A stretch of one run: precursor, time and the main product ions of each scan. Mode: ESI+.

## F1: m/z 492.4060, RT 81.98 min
#ProductMz  INTENSITY
317.384  20
325.390  17
407.181  16
432.487  36
433.216  35
446.476  15
447.473  75
474.470  84
475.429  100
484.041  68

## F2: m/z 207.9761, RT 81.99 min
#ProductMz  INTENSITY
119.001  1
166.087  2
190.158  2
196.871  1
205.098  1
207.976  100

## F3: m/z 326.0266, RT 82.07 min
#ProductMz  INTENSITY
251.181  11
265.148  14
266.116  100
267.111  26
268.209  28
280.321  9
290.287  8
307.368  25
308.303  66
309.204  11

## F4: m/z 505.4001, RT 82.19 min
#ProductMz  INTENSITY
197.183  6
221.241  9
399.219  7
445.298  20
447.247  19
459.244  9
487.517  100
488.457  22
495.411  6
496.987  37

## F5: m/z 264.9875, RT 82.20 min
#ProductMz  INTENSITY
132.138  2
133.142  2
181.023  2
207.003  5
221.993  9
222.977  100
223.978  65
224.979  28
247.971  3
264.987  71

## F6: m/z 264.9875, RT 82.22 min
#ProductMz  INTENSITY
132.094  100
133.053  65
134.134  20
181.172  10
195.178  6
205.028  25
206.064  14
229.243  6
247.279  100
248.098  7

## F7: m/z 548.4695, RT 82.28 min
#ProductMz  INTENSITY
305.216  20
306.152  15
471.108  15
474.768  15
475.537  100
489.389  27
490.418  16
530.469  89
531.443  55
540.058  17

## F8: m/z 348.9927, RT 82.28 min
#ProductMz  INTENSITY
112.075  55
127.909  56
216.053  54
229.096  51
259.313  67
288.981  100
333.185  55

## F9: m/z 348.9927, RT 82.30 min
#ProductMz  INTENSITY
132.955  47
195.138  33
233.153  36
234.845  26
289.312  26
291.200  50
306.261  29
313.291  29
330.352  32
331.392  100

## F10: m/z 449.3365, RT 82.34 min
#ProductMz  INTENSITY
141.136  58
142.165  27
289.262  26
290.245  24
291.214  68
308.229  19
389.322  22
391.307  19
431.526  100
432.516  25

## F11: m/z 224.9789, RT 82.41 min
#ProductMz  INTENSITY
105.034  1
138.000  5
162.001  2
164.923  2
166.957  11
166.979  1
179.027  3
183.113  2
196.966  3
224.979  100

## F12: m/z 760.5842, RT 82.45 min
#ProductMz  INTENSITY
183.989  100
367.406  2
505.282  4
600.233  3
675.255  6
676.047  2
700.542  3
742.338  7
742.957  4
743.735  10

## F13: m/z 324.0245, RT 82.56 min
#ProductMz  INTENSITY
138.000  2
179.028  1
205.972  1
222.977  59
224.978  1
264.003  41
264.987  100
265.088  1
282.997  1

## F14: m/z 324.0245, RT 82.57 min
#ProductMz  INTENSITY
180.067  36
264.062  82
265.061  49
266.153  21
268.230  14
282.096  27
295.203  21
305.273  58
306.312  100
307.253  29

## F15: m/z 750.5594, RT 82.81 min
#ProductMz  INTENSITY
124.998  8
184.073  100
185.077  21
186.078  9
210.925  6
274.703  6
316.678  6
508.765  6
583.066  6
626.583  15

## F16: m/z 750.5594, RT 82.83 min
#ProductMz  INTENSITY
184.106  50
361.342  31
364.285  60
390.365  74
451.460  38
626.735  100
663.901  32
707.595  30
732.872  98
733.724  82

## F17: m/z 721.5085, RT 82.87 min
#ProductMz  INTENSITY
184.035  100
576.650  41
595.541  71
637.294  46
661.547  78
663.576  70
685.898  40
702.965  81
703.764  99
704.788  51

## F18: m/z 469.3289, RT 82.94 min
#ProductMz  INTENSITY
329.289  94
330.241  13
384.109  11
409.384  53
410.357  14
411.318  25
450.669  27
451.555  74
452.479  100
460.939  18

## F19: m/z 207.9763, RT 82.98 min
#ProductMz  INTENSITY
95.951  1
106.907  1
115.911  1
143.097  1
166.086  4
168.915  1
190.160  2
207.976  100

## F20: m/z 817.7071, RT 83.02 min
#ProductMz  INTENSITY
184.007  100
185.052  23
186.059  10
496.788  3
686.795  3
759.791  4
773.651  3
782.194  3
799.863  37
800.914  3

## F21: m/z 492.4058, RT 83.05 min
#ProductMz  INTENSITY
270.313  22
349.292  15
361.263  15
432.696  15
434.419  62
446.661  17
447.528  80
448.462  14
474.499  100
475.465  35

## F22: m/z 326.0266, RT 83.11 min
#ProductMz  INTENSITY
180.986  12
265.981  100
266.999  43
268.000  7
279.240  8
280.211  14
284.236  15
290.251  12
308.317  43
309.213  17

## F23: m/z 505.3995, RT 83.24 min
#ProductMz  INTENSITY
392.225  8
417.400  13
429.346  8
445.348  46
447.284  9
448.199  13
469.532  9
487.584  100
488.583  29
496.839  25

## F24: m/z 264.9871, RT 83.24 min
#ProductMz  INTENSITY
132.139  2
133.142  3
181.024  2
207.003  5
221.993  7
222.977  100
223.978  66
224.979  26
247.972  3
264.987  69

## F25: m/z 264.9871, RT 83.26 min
#ProductMz  INTENSITY
132.090  81
134.153  33
137.120  8
149.098  9
163.036  10
165.194  11
181.078  8
205.135  19
219.255  11
247.302  100

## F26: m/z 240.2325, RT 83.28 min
#ProductMz  INTENSITY
155.106  9
179.020  7
179.981  59
181.038  98
181.964  100
182.879  14
186.081  8
198.199  11
205.219  12
223.252  33

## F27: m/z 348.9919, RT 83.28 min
#ProductMz  INTENSITY
91.931  81
95.973  71
113.138  66
188.866  58
217.011  74
232.039  61
256.975  61
267.154  64
288.981  100
332.994  71

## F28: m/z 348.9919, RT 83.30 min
#ProductMz  INTENSITY
123.123  13
195.169  14
243.269  13
247.125  17
261.239  13
289.253  16
291.165  28
307.267  13
331.310  100
332.160  12

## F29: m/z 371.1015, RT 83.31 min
#ProductMz  INTENSITY
104.992  10
106.086  16
164.856  7
240.058  23
254.072  31
266.999  37
268.264  28
285.010  100
352.393  43
355.074  11

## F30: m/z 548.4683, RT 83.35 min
#ProductMz  INTENSITY
305.273  32
474.278  17
475.464  99
488.455  25
489.491  34
490.458  38
491.531  19
530.475  100
531.531  83
540.050  34

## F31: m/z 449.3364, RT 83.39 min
#ProductMz  INTENSITY
85.095  16
141.064  32
142.043  39
290.239  57
291.260  46
308.105  25
389.351  29
391.326  38
431.385  100
432.342  25

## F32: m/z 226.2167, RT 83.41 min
#ProductMz  INTENSITY
86.089  19
141.141  7
166.142  100
180.103  29
181.094  14
184.160  14
185.064  21
198.067  7
208.205  73
209.122  23

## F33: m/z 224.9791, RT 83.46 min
#ProductMz  INTENSITY
105.033  1
138.000  6
162.001  2
164.923  2
166.957  12
179.027  4
183.113  2
196.966  3
207.976  1
224.979  100

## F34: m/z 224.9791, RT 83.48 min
#ProductMz  INTENSITY
123.089  8
161.040  11
165.118  18
166.088  8
179.053  77
183.099  17
183.983  25
193.111  8
196.950  23
207.161  100

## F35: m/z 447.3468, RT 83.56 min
#ProductMz  INTENSITY
85.047  26
99.058  17
141.062  71
148.940  7
167.012  2
287.857  3
289.121  100
307.171  35
429.391  3
431.245  3

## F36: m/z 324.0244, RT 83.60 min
#ProductMz  INTENSITY
138.000  2
179.026  1
205.975  1
222.977  60
264.003  39
264.987  100
265.089  1
282.014  1
282.999  1

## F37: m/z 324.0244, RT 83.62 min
#ProductMz  INTENSITY
178.972  19
261.112  38
264.108  93
265.110  47
266.150  31
288.068  13
289.241  23
305.297  100
306.345  92
307.358  48

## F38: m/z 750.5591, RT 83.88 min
#ProductMz  INTENSITY
184.084  67
185.076  17
390.469  64
524.654  23
626.815  95
690.919  23
691.649  36
714.588  27
732.873  100
733.737  29

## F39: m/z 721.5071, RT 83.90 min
#ProductMz  INTENSITY
183.986  100
537.640  30
559.929  32
595.649  37
663.593  64
675.751  30
703.298  78
703.927  56
704.713  52
713.417  41

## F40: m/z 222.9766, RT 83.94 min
#ProductMz  INTENSITY
109.045  22
137.026  18
163.071  39
165.175  12
166.117  15
177.171  41
181.159  47
182.027  63
195.179  15
205.248  100

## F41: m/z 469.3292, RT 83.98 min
#ProductMz  INTENSITY
329.271  85
337.227  10
409.299  37
410.370  11
411.244  12
440.069  11
450.425  12
451.462  86
452.427  100
460.678  8

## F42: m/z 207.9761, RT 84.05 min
#ProductMz  INTENSITY
137.091  1
148.112  1
166.086  3
166.160  1
190.122  1
190.157  2
207.976  100

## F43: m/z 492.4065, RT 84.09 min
#ProductMz  INTENSITY
270.335  25
418.433  16
432.450  50
433.340  16
434.295  24
446.537  13
447.525  63
474.510  100
475.563  46
483.815  13

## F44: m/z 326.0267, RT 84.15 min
#ProductMz  INTENSITY
168.101  7
180.197  6
262.229  8
266.046  100
267.146  36
268.234  7
269.174  6
282.332  6
290.223  8
309.359  11

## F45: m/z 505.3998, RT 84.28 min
#ProductMz  INTENSITY
417.463  11
421.335  14
427.237  9
445.292  28
447.465  34
463.469  16
487.464  100
488.513  28
489.260  19
497.044  25

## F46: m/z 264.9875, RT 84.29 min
#ProductMz  INTENSITY
132.139  2
133.142  3
181.024  2
207.003  4
221.993  9
222.977  100
223.978  69
224.979  27
247.972  3
264.987  70

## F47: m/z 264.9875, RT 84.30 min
#ProductMz  INTENSITY
123.024  10
132.106  76
133.065  99
134.165  13
177.219  8
181.077  11
191.169  16
219.238  13
229.163  8
247.226  100

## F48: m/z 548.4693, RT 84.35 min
#ProductMz  INTENSITY
305.282  14
306.151  25
475.351  100
488.484  18
490.353  21
513.503  18
530.686  61
531.444  49
539.988  25
540.652  18

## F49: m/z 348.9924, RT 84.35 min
#ProductMz  INTENSITY
107.071  45
109.101  60
111.080  43
112.076  100
123.080  59
191.098  46
223.791  44
232.260  50
288.980  67
313.151  47

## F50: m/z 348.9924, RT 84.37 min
#ProductMz  INTENSITY
133.044  15
177.055  25
181.119  27
195.191  26
209.127  19
289.232  45
291.221  34
331.314  100
332.302  15
340.037  33

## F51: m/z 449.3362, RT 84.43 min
#ProductMz  INTENSITY
141.011  40
142.126  49
289.148  28
290.144  69
291.219  52
308.270  21
309.297  29
389.233  30
391.107  32
431.369  100

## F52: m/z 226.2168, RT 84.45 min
#ProductMz  INTENSITY
86.120  23
136.893  7
166.121  100
167.127  22
167.955  15
181.051  36
184.063  10
184.989  20
208.213  61
209.137  38

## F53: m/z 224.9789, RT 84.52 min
#ProductMz  INTENSITY
138.000  4
162.000  2
164.922  1
166.957  13
179.027  6
183.113  2
184.968  1
196.966  1
197.038  1
224.979  100

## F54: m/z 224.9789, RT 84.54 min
#ProductMz  INTENSITY
109.048  8
127.003  6
151.157  13
165.186  25
166.212  7
169.012  6
179.020  100
183.098  19
183.962  48
207.129  56

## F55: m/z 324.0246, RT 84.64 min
#ProductMz  INTENSITY
138.001  2
179.027  2
222.977  61
264.003  34
264.987  100
265.089  1
268.169  2

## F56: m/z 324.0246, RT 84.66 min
#ProductMz  INTENSITY
153.056  19
179.128  22
264.037  58
265.080  40
266.113  25
278.185  13
288.262  13
305.332  40
306.245  100
307.184  56

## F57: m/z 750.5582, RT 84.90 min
#ProductMz  INTENSITY
101.916  6
169.076  6
184.073  100
185.078  19
186.077  8
203.030  6
269.989  6
543.892  7
626.583  12
662.186  6

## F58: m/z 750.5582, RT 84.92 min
#ProductMz  INTENSITY
184.085  33
387.412  27
390.293  27
609.599  21
626.767  100
690.657  21
703.357  18
706.365  17
732.682  69
733.520  17

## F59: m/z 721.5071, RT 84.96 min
#ProductMz  INTENSITY
184.047  69
184.934  19
464.676  27
595.523  36
661.608  43
663.638  31
685.719  36
702.632  34
703.748  100
704.717  28

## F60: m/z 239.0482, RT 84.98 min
#ProductMz  INTENSITY
133.143  18
136.981  8
177.133  6
179.073  100
179.963  5
181.098  15
181.948  6
197.235  20
221.244  77
222.116  5

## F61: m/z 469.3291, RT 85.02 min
#ProductMz  INTENSITY
329.289  91
384.194  11
409.197  52
410.297  19
411.346  32
434.087  11
450.500  13
451.465  96
452.469  100
460.795  27

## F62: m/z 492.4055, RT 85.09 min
#ProductMz  INTENSITY
270.252  51
407.071  19
432.520  22
433.440  14
447.522  53
463.513  8
474.433  100
475.548  61
476.742  9
484.551  20

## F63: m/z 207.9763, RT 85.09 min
#ProductMz  INTENSITY
114.981  1
124.893  1
134.933  1
166.087  2
190.159  3
207.976  100

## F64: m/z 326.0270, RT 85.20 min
#ProductMz  INTENSITY
238.164  9
266.030  100
267.018  34
269.259  10
284.220  10
289.918  10
298.202  16
307.311  26
308.300  54
309.362  16

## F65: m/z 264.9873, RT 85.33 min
#ProductMz  INTENSITY
132.138  3
133.142  2
207.003  4
207.974  1
221.993  9
222.977  100
223.978  66
224.979  26
247.972  3
264.987  70

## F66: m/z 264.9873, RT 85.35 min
#ProductMz  INTENSITY
123.112  6
132.067  100
133.090  82
134.138  19
207.173  14
223.212  7
237.162  8
246.228  10
247.309  72
248.031  11

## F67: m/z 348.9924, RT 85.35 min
#ProductMz  INTENSITY
179.030  74
198.134  60
265.112  50
288.982  100

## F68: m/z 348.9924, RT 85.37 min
#ProductMz  INTENSITY
149.153  10
179.070  13
195.115  26
217.077  11
219.093  11
289.059  24
291.167  33
313.281  9
330.305  16
331.277  100

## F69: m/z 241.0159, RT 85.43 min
#ProductMz  INTENSITY
86.123  7
125.060  7
181.009  100
181.896  95
183.091  8
195.216  10
199.067  9
205.199  19
223.236  69
224.122  5

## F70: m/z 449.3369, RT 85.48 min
#ProductMz  INTENSITY
141.135  59
142.175  24
179.073  12
291.255  26
309.296  13
375.401  12
389.374  35
391.388  44
431.394  100
432.392  17

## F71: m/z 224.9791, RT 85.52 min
#ProductMz  INTENSITY
105.033  1
138.000  4
162.001  2
164.923  1
166.957  13
179.027  6
183.113  2
196.967  1
197.038  1
224.979  100

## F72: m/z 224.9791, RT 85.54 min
#ProductMz  INTENSITY
111.064  9
123.060  15
161.142  10
165.039  15
167.147  19
179.069  100
182.173  14
183.135  9
184.112  20
207.195  45

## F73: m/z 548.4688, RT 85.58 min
#ProductMz  INTENSITY
305.223  35
306.215  23
475.473  100
487.932  17
489.181  43
490.355  21
504.243  17
530.447  80
531.475  68
540.014  24

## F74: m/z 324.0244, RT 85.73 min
#ProductMz  INTENSITY
178.985  16
239.178  12
240.134  14
263.965  100
265.150  46
266.065  10
278.190  10
305.288  40
306.324  68
307.298  66

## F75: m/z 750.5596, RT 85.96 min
#ProductMz  INTENSITY
184.063  30
364.297  26
390.346  42
626.778  100
690.667  28
691.902  34
706.137  25
715.745  19
732.802  75
733.789  24

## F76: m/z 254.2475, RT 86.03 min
#ProductMz  INTENSITY
69.044  14
184.074  13
194.216  55
212.153  44
218.081  12
219.234  18
221.218  22
224.235  12
236.208  100
237.297  69

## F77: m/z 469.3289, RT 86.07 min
#ProductMz  INTENSITY
329.198  100
330.297  9
381.375  8
387.653  8
409.169  49
411.351  18
430.973  9
451.370  76
452.401  82
460.723  16

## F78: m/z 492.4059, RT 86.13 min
#ProductMz  INTENSITY
270.333  44
429.512  17
432.323  42
433.398  26
434.330  25
447.471  79
456.235  18
474.433  100
475.486  84
484.009  37

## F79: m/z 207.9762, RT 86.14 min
#ProductMz  INTENSITY
104.068  1
125.074  1
129.070  1
129.072  1
166.086  4
178.808  1
190.120  1
190.159  2
207.976  100

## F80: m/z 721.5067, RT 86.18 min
#ProductMz  INTENSITY
184.048  100
636.383  41
639.298  43
661.777  60
663.691  60
677.824  39
702.685  35
703.891  56
704.828  52
712.739  48

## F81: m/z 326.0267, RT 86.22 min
#ProductMz  INTENSITY
222.994  3
223.978  6
224.979  34
248.973  1
265.006  1
266.006  42
266.990  100

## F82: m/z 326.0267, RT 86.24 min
#ProductMz  INTENSITY
183.061  8
265.993  100
267.092  33
268.170  10
280.275  7
284.294  10
291.282  8
307.372  26
308.220  35
309.224  11

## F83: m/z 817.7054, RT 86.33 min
#ProductMz  INTENSITY
183.974  100
185.100  17
186.129  8
601.588  3
686.711  4
757.698  15
758.562  8
759.675  3
799.801  33
800.711  8

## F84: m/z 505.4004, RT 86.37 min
#ProductMz  INTENSITY
299.034  9
431.526  13
445.311  31
447.245  26
459.428  12
462.941  8
469.540  15
487.578  100
488.521  16
497.089  28

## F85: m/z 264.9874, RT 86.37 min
#ProductMz  INTENSITY
132.139  2
133.142  2
207.003  3
221.993  9
222.977  100
223.978  65
224.979  25
247.973  2
264.987  68

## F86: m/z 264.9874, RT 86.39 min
#ProductMz  INTENSITY
132.127  93
133.077  86
134.097  27
177.143  9
205.111  9
207.084  19
221.118  11
223.162  8
237.287  12
247.230  100

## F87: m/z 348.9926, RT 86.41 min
#ProductMz  INTENSITY
151.185  11
182.197  11
213.223  13
254.251  11
275.220  13
305.232  21
305.975  11
306.784  21
331.343  100
332.331  24

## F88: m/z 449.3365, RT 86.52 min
#ProductMz  INTENSITY
85.065  22
99.051  19
141.114  51
142.023  33
290.170  42
291.148  52
309.173  25
389.265  34
391.226  20
431.359  100

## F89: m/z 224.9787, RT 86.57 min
#ProductMz  INTENSITY
138.000  3
162.001  2
164.923  1
166.957  16
166.979  1
179.027  5
183.113  2
184.968  1
196.966  2
224.979  100

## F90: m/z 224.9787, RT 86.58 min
#ProductMz  INTENSITY
151.136  9
153.197  4
163.202  4
165.078  17
178.217  7
179.066  100
183.828  63
189.122  5
197.166  25
207.176  66

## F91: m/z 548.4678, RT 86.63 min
#ProductMz  INTENSITY
305.153  18
306.195  18
418.163  19
475.489  100
488.042  21
489.344  18
490.518  23
530.487  65
531.478  44
540.093  22

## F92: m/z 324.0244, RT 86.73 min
#ProductMz  INTENSITY
138.000  3
162.002  1
179.027  2
222.977  59
224.980  1
264.003  38
264.987  100
268.172  1

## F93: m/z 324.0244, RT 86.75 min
#ProductMz  INTENSITY
123.120  11
179.143  28
180.085  35
264.141  71
265.036  53
266.137  30
282.016  29
289.201  13
306.280  100
307.321  54

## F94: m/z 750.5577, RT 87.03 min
#ProductMz  INTENSITY
184.152  63
493.526  39
626.786  64
663.608  29
665.650  30
690.563  72
691.464  25
732.223  33
732.871  100
733.903  32

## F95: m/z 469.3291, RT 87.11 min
#ProductMz  INTENSITY
283.313  7
329.278  100
409.258  30
410.359  10
411.199  14
426.974  9
433.461  10
450.482  12
451.376  71
452.381  65

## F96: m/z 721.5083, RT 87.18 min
#ProductMz  INTENSITY
184.043  28
352.302  19
533.766  22
597.599  18
648.202  26
661.724  70
663.647  62
702.796  63
703.790  100
704.801  21

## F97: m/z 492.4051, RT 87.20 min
#ProductMz  INTENSITY
292.322  20
407.393  39
432.439  23
433.264  25
434.359  29
435.473  21
447.425  99
474.531  100
475.489  60
484.533  17

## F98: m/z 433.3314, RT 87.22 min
#ProductMz  INTENSITY
85.053  44
127.014  79
141.086  100
275.112  70
289.195  89
321.019  43
323.027  48
375.253  29
415.206  55
416.350  47

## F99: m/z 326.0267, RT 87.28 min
#ProductMz  INTENSITY
181.159  13
194.080  9
251.214  7
266.042  100
267.070  29
267.846  12
284.194  8
307.336  22
308.322  67
309.251  30

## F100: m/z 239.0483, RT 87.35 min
#ProductMz  INTENSITY
123.164  7
133.051  11
151.175  6
179.053  100
181.103  10
197.103  29
211.207  7
212.116  7
221.250  78
222.157  8

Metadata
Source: Homo sapiens
MS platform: LTQ Orbitrap Velos
Preparation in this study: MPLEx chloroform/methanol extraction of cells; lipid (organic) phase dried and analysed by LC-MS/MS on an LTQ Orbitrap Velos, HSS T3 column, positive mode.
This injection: treatment: mock infection (no virus); time: 0 h; method: lipidomics LC-MS/MS, positive mode, HSS T3, LTQ Orbitrap Velos; material: primary lung fibroblasts
Title: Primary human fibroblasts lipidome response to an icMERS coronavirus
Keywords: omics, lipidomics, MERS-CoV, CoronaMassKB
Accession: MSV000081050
